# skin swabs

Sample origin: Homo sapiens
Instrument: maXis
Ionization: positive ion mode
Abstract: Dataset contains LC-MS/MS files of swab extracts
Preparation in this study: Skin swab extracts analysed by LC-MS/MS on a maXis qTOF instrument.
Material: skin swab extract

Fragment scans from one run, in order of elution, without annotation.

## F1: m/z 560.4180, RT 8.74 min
117.090 100
115.112 62
175.131 62
228.120 60
233.177 31
173.154 28
349.265 24
282.291 18
173.176 17
168.126 17
557.370 17
159.138 16
228.158 16
291.232 15
234.207 15
252.185 15
174.140 15
174.156 14
529.402 14
405.255 13
189.164 13
234.181 13
217.962 12
213.115 11
409.301 11
101.087 11
407.288 10
523.394 10

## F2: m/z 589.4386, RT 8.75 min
589.441 100
587.547 24
586.698 7
253.109 6
299.029 6
403.810 6
133.079 6
191.120 5
587.400 5
134.088 5
540.407 5
463.293 5
181.157 5
231.198 5
587.050 4
397.238 4
544.863 3
169.191 3
261.127 3
481.263 3
209.170 3
427.946 2
570.447 1

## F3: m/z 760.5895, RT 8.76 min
261.219 100
760.599 88
757.524 39
193.119 38
352.258 33
758.531 31
127.148 30
471.328 27
228.119 25
101.063 24
268.114 24
758.991 23
757.439 23
463.249 22
314.242 21
81.030 21
684.973 21
743.681 20
700.931 19
551.888 19
685.496 19
212.137 18
239.125 18
617.416 18
735.969 18
320.236 18
271.150 17
730.942 17

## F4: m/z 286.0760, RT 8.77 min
228.119 100
284.328 34
284.297 9
230.856 8
80.949 8
215.884 7
183.037 7
217.888 7
161.085 7
269.150 7
225.180 6
261.125 4

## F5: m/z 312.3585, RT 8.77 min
312.361 100
228.119 10
310.327 10
98.038 8
109.074 6
293.252 6
259.238 6
270.767 5
153.162 5
269.103 4

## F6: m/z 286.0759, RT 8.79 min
228.119 100
284.331 11
215.886 8
286.078 7
258.136 5
257.244 5
215.973 4
284.293 4
239.010 3
281.894 3

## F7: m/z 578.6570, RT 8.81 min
578.662 100
228.119 7
298.341 6
576.378 4
250.185 4
326.377 4
576.057 4
563.386 4
505.330 3
85.100 3
333.185 3
576.409 3
89.058 3
213.231 3
481.245 3
331.189 3
175.134 3
258.812 3
323.215 3
322.315 2
87.080 2
463.263 2
254.248 2
557.029 2
425.191 2
576.626 2
289.158 2
390.179 2

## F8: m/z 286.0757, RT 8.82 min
228.119 100
229.125 18
80.948 15
239.238 9
159.098 6
263.900 6
284.329 6
261.884 5
284.295 5
184.127 5
226.262 4
268.255 3

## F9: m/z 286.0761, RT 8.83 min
228.118 100
284.334 19
229.123 18
284.293 12
284.154 10
243.216 9
80.949 9
286.079 7
230.127 6

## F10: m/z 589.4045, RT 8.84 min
589.411 100
115.111 26
173.153 22
228.123 22
587.542 18
233.175 18
291.210 17
175.132 14
117.090 14
231.195 13
101.090 10
395.403 10
176.141 10
578.417 9
265.176 9
247.882 9
586.623 8
103.070 8
231.159 7
294.287 7
244.098 7
175.181 7
269.164 7
161.110 6
366.256 6
358.166 6
373.169 6
157.119 6

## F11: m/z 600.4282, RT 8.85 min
173.153 100
115.112 90
228.121 89
81.031 49
117.093 34
347.280 27
175.135 26
314.201 23
289.241 23
429.278 21
369.260 20
206.135 20
229.121 20
372.254 17
371.240 16
101.098 16
158.132 16
180.000 15
177.165 14
349.252 13
371.273 13
272.709 13
116.109 13
312.217 13
99.076 13
543.383 13
301.210 12
419.219 12

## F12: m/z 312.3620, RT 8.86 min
312.362 100
310.312 12
310.361 7
293.094 7
145.110 6
177.164 6
224.110 6
310.288 5
228.113 5
286.060 4
288.047 3
286.184 2

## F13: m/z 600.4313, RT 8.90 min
173.154 100
115.111 72
214.154 43
228.121 42
117.090 38
233.180 38
81.032 34
231.195 32
243.175 23
347.279 20
429.277 20
487.320 16
433.247 16
174.156 14
561.394 14
307.241 12
313.200 12
301.217 12
543.381 12
289.241 12
348.283 12
445.315 11
116.117 11
124.084 10
503.358 10
175.160 8
428.296 8
232.197 8

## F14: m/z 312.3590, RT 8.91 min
312.363 100
228.114 14
310.306 11
268.300 8
295.223 6
266.228 6
196.956 5
277.093 4
168.917 4
125.169 2
246.302 2

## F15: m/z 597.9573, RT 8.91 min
173.156 100
231.195 90
228.119 73
175.132 66
115.110 64
117.090 62
214.159 50
272.196 48
243.174 46
101.093 42
289.233 41
347.280 40
81.031 35
487.335 27
369.259 26
573.908 25
291.213 25
543.383 24
251.186 23
311.217 21
546.362 20
233.173 20
124.090 19
429.281 18
445.304 16
331.206 16
371.235 16
159.140 16

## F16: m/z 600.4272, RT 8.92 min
115.112 100
173.155 76
228.117 54
175.131 26
233.173 26
214.154 22
289.244 21
243.176 20
124.090 19
427.296 19
544.382 19
347.271 18
231.193 17
313.195 16
255.163 16
429.274 16
291.217 14
215.157 14
545.368 14
445.315 13
101.092 13
330.237 13
369.267 13
186.137 13
229.134 13
174.154 12
487.312 12
251.180 12

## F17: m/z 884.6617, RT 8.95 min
227.199 100
884.667 58
882.643 34
881.632 28
228.205 16
228.119 12
145.099 5
271.227 5
882.563 5
881.521 4
882.280 4
561.825 4
169.088 3
813.268 3
555.375 3
883.098 3
498.346 3

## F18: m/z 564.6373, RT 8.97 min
564.642 100
228.121 45
282.278 32
310.309 20
562.617 17
311.312 11
228.148 10
285.218 10
298.346 9
115.087 8
177.109 8
372.357 8
255.279 8
267.032 7
562.393 7
354.824 7
452.265 7
391.839 6
447.302 6
147.104 6
310.277 6
408.901 6
233.186 5
360.179 4
420.233 4
367.328 4
352.128 4
499.388 4

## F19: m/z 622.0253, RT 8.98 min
622.026 100
618.930 19
228.119 13
618.422 12
133.088 10
540.007 9
393.979 7
278.239 7
237.188 7
289.934 7
221.132 7
619.441 7
619.928 6
175.125 6
219.157 6
475.993 6
540.950 6
297.228 6
330.934 6
497.403 6
278.820 6
229.158 5
229.912 5
331.948 5
581.021 5
225.925 5
369.245 5
232.927 5

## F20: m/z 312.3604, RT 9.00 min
312.361 100
136.124 15
310.310 12
256.109 10
85.103 8
190.908 8
213.136 7
158.153 6
252.091 3
252.125 2

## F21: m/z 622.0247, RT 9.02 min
622.028 100
618.930 34
117.091 25
175.130 21
619.439 17
558.003 16
540.005 13
573.354 13
186.121 13
229.118 12
417.944 12
588.575 11
184.967 11
367.186 11
229.216 10
560.510 9
393.975 8
619.941 8
283.277 8
228.111 8
414.233 8
519.985 8
559.523 8
620.429 7
157.115 7
341.996 7
345.983 7
619.514 7

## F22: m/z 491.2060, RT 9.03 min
228.118 100
286.080 47
229.120 27
98.983 18
287.077 17
230.125 16
288.067 14
235.147 10
368.982 8
413.364 8
465.781 8
323.068 7
245.794 6
268.780 5
353.168 5
365.257 5
267.181 5
489.336 5

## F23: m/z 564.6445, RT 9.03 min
564.636 100
228.119 23
310.309 16
562.626 9
312.365 8
113.072 7
299.345 7
361.967 7
300.302 7
353.243 7
428.811 7
561.541 6
528.102 6
357.175 6
298.350 5
159.941 5
309.336 5
561.347 5
327.325 5
356.973 5
547.394 4
169.193 4
470.927 4
282.265 4
335.242 4
495.462 4
345.159 4
521.360 4

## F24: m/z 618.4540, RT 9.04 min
117.090 100
115.111 98
173.150 96
175.130 81
291.217 60
101.097 48
615.470 39
99.081 31
228.114 27
135.094 26
313.203 24
163.098 23
337.246 23
100.072 23
368.972 20
231.208 20
375.086 20
285.289 20
329.195 20
158.114 19
614.251 19
248.924 19
319.138 18
241.231 18
227.922 18
234.180 18
353.948 18
539.997 18

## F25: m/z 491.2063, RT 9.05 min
228.119 100
286.079 73
288.073 50
287.076 15
169.074 8
399.952 8
444.943 8
365.234 7
489.389 7
127.150 7
366.243 7
472.352 6
489.319 5
475.321 4
452.691 3
476.404 3

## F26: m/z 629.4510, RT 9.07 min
173.152 100
115.111 83
117.091 41
231.194 35
174.156 27
185.130 23
272.196 20
233.176 19
485.346 19
272.696 19
243.177 19
347.271 17
313.202 14
371.234 13
291.218 13
429.294 13
175.131 12
214.151 12
116.113 11
405.315 11
157.127 11
101.097 10
429.284 10
445.321 10
215.161 10
228.127 9
369.254 8
255.110 8

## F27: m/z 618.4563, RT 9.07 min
117.092 100
175.132 84
115.110 80
233.176 47
173.156 45
291.220 21
228.117 16
601.386 14
267.221 11
615.942 10
407.327 10
101.057 10
115.076 9
230.939 8
310.203 8
413.204 8
231.193 8
608.942 8
158.121 8
234.177 8
240.228 8
281.293 8
307.243 8
415.108 8
232.202 8
230.119 7
289.164 7
116.076 7

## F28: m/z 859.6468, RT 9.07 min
261.222 100
319.264 89
320.273 59
262.226 38
859.648 35
227.192 30
760.841 27
301.253 25
551.428 25
117.090 24
669.544 21
231.123 21
119.049 20
219.172 20
841.586 20
193.119 19
777.522 19
251.161 19
726.495 18
778.526 18
233.152 18
229.121 18
163.116 17
280.258 17
235.114 17
378.320 16
279.069 16
855.412 16

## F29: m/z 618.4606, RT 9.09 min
175.132 100
173.154 93
115.110 58
117.089 52
233.176 34
115.077 28
320.008 21
176.136 16
165.104 15
265.154 15
116.115 14
292.246 14
228.116 13
541.391 13
174.151 12
115.142 12
393.963 12
559.506 12
331.942 11
232.185 11
255.148 11
540.002 11
99.073 11
101.099 10
348.220 10
477.997 9
615.403 9
234.168 9

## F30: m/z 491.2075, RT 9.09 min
228.120 100
288.071 43
286.075 35
286.114 11
488.343 9
326.043 9
321.109 9
98.983 8
449.385 8
489.217 7
173.137 7
475.966 6
402.984 6
340.113 5
451.779 5
489.497 4
231.959 3
292.227 3

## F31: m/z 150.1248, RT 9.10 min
150.127 100
119.084 15
110.082 10
121.097 4

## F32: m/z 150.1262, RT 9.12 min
150.128 100
119.083 36

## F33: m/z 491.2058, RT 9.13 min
286.080 100
228.118 92
288.080 32
287.078 30
459.848 11
284.040 10
237.218 9
254.807 9
229.124 9
489.041 9
191.029 8
327.105 7
473.043 7
258.812 7
489.420 6
429.839 6
445.956 6
424.720 5
310.044 5
475.405 5
198.863 5
392.083 4
387.333 3

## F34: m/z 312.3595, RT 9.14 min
312.360 100
228.121 39
206.103 11
284.053 9
220.918 6
233.065 4
295.210 3

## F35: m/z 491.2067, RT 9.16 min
286.077 100
228.120 94
288.076 40
289.077 29
454.999 16
228.079 14
336.226 13
107.970 12
334.819 12
285.905 11
207.013 11
401.339 11
327.097 10
489.280 9
285.951 9
439.952 8
287.093 8
223.101 8
385.006 8
489.306 7
465.786 6
229.123 6
397.716 4
367.747 3

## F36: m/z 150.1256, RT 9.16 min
150.125 100
91.054 16
119.090 12

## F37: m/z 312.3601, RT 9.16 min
312.359 100
228.128 13
218.931 10
237.109 9
293.249 8
177.012 8
185.134 8
228.156 8
271.988 7
310.766 2

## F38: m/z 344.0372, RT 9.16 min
228.122 100
285.162 14
304.158 12
229.118 11
140.067 10
194.960 10
249.936 8
342.288 7
212.142 6
325.276 5

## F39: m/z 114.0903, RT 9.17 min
114.089 100
113.070 33

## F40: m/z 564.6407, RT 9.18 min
564.645 100
228.121 16
310.307 15
282.294 11
298.330 8
175.131 7
359.984 6
359.122 6
358.162 5
135.098 5
240.117 5
381.971 5
562.627 5
244.089 5
293.216 5
309.333 5
227.284 5
562.382 5
334.191 5
271.254 5
314.239 5
117.087 4
85.099 4
289.169 4
529.102 4
401.891 4
282.259 4
123.062 4

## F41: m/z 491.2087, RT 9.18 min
228.122 100
286.079 54
288.074 21
489.362 10
288.029 10
234.021 9
316.786 9
287.086 8
229.122 8
263.031 8
449.360 8
117.957 7
285.091 7
266.149 7
286.963 6
319.737 6
98.985 6
324.239 6
471.825 5
218.901 5
420.990 5
242.075 5
476.406 5
289.072 4
375.256 4
274.799 3

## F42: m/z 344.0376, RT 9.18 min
228.117 100
178.079 19
257.897 14
342.160 8
327.264 7
227.108 5

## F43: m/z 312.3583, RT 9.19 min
312.361 100
310.306 10
150.936 10
80.951 9
275.131 9
228.116 8
215.135 8
293.284 7
226.105 6
229.855 5
228.931 3

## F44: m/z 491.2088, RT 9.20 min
228.121 100
288.078 76
286.078 43
229.121 20
288.042 10
287.086 10
287.956 9
489.296 9
267.258 8
256.982 7
244.009 7
408.778 7
284.118 7
398.954 7
240.047 7
451.046 7
230.144 6
475.393 5
471.384 5
212.151 5
231.117 4
489.339 4
290.765 4
230.812 3

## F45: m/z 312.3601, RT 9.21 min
312.361 100
135.054 17
183.222 15
142.934 10
229.122 7
228.119 7
269.305 6
310.337 5
231.838 2

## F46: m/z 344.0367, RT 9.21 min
228.119 100
177.113 12
175.142 12
283.259 10
227.921 9
342.257 8
286.209 8
262.039 7

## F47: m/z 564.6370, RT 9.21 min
564.638 100
228.113 17
282.277 10
255.139 9
309.327 8
230.123 8
282.251 8
284.328 7
562.627 7
528.552 7
355.999 6
525.879 6
90.975 6
190.991 6
299.315 6
361.234 6
361.058 6
562.527 6
356.038 5
317.973 5
313.365 5
372.269 5
320.013 5
298.026 5
182.016 5
540.700 5
546.489 5
474.835 4

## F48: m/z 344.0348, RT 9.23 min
228.120 100
298.044 12
229.126 11
301.068 10
303.891 10
170.951 9
140.066 7
198.856 6
342.098 6
215.857 5
327.200 4

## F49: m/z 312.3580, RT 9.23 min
312.363 100
174.066 15
228.106 14
310.304 13
248.027 9
80.949 7
130.055 4

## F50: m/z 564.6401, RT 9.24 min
564.638 100
562.626 22
310.311 16
282.277 12
311.311 10
228.122 9
251.006 8
290.215 8
520.909 7
375.201 7
545.377 7
357.180 6
299.352 6
309.328 6
504.098 6
493.162 6
244.092 6
399.054 5
298.359 5
561.471 5
229.122 5
379.989 4
385.365 4
503.315 4
547.557 4
345.227 4
482.168 4
563.117 4

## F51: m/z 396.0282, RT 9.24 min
228.121 100
191.115 16
377.183 15
267.071 14
250.181 13
394.443 11
131.108 10
394.136 7
372.197 7
356.016 7
228.036 4
356.830 3
